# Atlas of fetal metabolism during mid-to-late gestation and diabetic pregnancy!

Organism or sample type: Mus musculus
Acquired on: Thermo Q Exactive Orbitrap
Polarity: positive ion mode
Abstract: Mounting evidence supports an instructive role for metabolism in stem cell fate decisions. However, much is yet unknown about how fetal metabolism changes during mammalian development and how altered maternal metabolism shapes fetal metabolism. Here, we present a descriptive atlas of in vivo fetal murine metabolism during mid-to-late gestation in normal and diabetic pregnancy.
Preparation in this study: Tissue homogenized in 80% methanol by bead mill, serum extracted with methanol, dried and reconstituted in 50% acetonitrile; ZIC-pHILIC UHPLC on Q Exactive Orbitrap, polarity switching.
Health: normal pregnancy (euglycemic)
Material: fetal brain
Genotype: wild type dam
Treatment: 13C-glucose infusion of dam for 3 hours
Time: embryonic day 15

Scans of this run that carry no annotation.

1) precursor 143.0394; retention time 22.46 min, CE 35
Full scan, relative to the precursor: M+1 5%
97.008	17
102.014	3
120.024	100
120.059	3
143.040	5

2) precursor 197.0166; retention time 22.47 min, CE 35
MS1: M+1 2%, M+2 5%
59.940	4
132.966	9
150.977	9
155.990	6
174.001	96
174.985	100
192.012	10

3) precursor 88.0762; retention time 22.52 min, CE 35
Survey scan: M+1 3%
59.510	13
66.053	13
71.577	12
72.081	100

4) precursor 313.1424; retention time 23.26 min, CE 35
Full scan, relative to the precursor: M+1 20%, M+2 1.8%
91.032	2
91.055	100
149.023	41
176.107	2
193.134	8
221.130	3
268.264	5

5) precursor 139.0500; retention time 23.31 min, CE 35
111.056	65
139.051	100

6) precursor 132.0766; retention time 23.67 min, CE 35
86.060	37
86.097	85
90.055	98
132.077	100

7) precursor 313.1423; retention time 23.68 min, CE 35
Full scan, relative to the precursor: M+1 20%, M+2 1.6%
91.055	100
149.023	43
166.123	3
176.107	2
193.134	9
221.128	3
239.138	3

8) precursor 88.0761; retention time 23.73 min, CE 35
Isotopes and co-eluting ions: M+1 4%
51.711	12
55.925	10
61.238	11
72.081	100

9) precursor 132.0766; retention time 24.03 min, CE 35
86.097	61
90.056	64
132.077	100

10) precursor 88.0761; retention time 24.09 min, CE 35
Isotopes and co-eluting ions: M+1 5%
55.304	11
65.840	15
72.081	100
73.357	12
74.058	11
80.899	12

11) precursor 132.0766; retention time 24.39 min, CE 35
54.043	26
61.028	29
71.068	28
86.097	85
90.056	100
132.077	61

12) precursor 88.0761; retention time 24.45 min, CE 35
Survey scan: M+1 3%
72.081	100
